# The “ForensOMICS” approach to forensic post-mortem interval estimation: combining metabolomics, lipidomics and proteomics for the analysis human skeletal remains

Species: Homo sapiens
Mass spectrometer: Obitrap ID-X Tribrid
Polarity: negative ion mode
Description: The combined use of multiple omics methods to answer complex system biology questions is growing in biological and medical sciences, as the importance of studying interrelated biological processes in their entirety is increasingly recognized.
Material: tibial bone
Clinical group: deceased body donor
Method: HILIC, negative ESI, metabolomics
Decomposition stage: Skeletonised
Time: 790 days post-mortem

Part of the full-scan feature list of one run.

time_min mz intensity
11.47 905.603 2.4e4
11.48 760.765 3.1e4
11.49 685.423 2.7e4
11.49 841.537 2.7e4
11.49 834.768 2.6e4
11.50 993.635 2.5e4
11.51 531.881 2.9e4
11.51 527.288 2.8e4
11.52 651.869 2.5e4
11.53 944.621 6.9e4
11.53 815.674 3.3e4
11.53 999.686 3.2e4
11.53 453.924 2.5e4
11.55 764.775 2.9e4
11.55 863.578 2.3e4
11.55 1023.632 2.4e4
11.59 620.779 2.4e4
11.59 834.767 2.3e4
11.60 1109.853 2.4e4
11.60 413.265 2.4e4
11.61 742.682 2.5e4
11.61 786.708 3.0e4
11.61 839.541 2.2e4
11.62 796.736 3.7e4
11.62 515.895 3.4e4
11.62 872.632 2.5e4
11.63 721.409 2.3e4
11.64 752.711 4.3e4
11.64 853.605 3.6e4
11.64 1035.675 3.2e4
11.64 631.345 3.0e4
11.64 628.800 2.7e4
11.64 829.584 2.6e4
11.64 999.686 2.4e4
11.64 798.424 2.2e4
11.65 502.855 3.4e4
11.65 395.264 2.8e4
11.66 987.693 8.5e4
11.66 377.299 2.9e4
11.66 901.636 2.9e4
11.66 760.525 2.4e4
11.66 905.603 2.4e4
11.66 882.661 2.4e4
11.66 897.653 2.3e4
11.66 385.937 2.2e4
11.66 1111.855 2.2e4
11.66 764.454 2.2e4
11.69 651.869 2.2e4
11.70 1030.812 3.5e4
11.72 1029.810 3.3e4
11.72 958.715 2.7e4
11.72 618.351 2.6e4
11.72 941.592 2.4e4
11.75 729.580 4.2e4
11.75 730.584 3.4e4
11.77 915.871 3.6e4
11.80 1091.844 4.7e4
11.80 835.653 4.0e4
11.80 856.737 2.7e4
11.80 1149.875 2.3e4
11.81 502.856 2.7e4
11.81 411.192 2.4e4
11.83 469.911 2.6e4
11.87 780.823 5.9e4
11.88 370.159 2.5e4
11.89 765.627 3.3e4
11.90 772.795 3.0e4
11.90 724.797 2.4e4
11.90 842.791 2.4e4
11.91 940.628 2.9e4
11.91 782.828 2.7e4
11.91 413.123 2.3e4
11.92 993.638 2.2e4
11.93 905.691 2.7e4
11.93 778.728 2.5e4
11.93 913.603 2.3e4
11.94 612.298 2.3e4
11.94 981.809 2.2e4
11.96 1008.828 2.2e4
11.97 377.299 3.1e4
11.98 688.765 2.2e4
12.00 895.579 4.5e4
12.01 834.654 8.8e4
12.01 518.300 2.6e4
12.01 1046.701 2.5e4
12.01 798.424 2.5e4
12.01 1110.856 2.4e4
12.02 756.462 2.5e4
12.02 536.197 2.4e4
12.02 644.380 2.3e4
12.06 525.278 2.3e4
12.06 637.322 2.2e4
12.08 441.279 5.1e4
12.08 904.602 4.6e4
12.08 561.345 2.3e4
12.09 483.326 1.1e5
12.09 1092.846 4.3e4
12.09 897.654 2.7e4
12.10 826.586 1.1e5
12.10 998.685 4.5e4
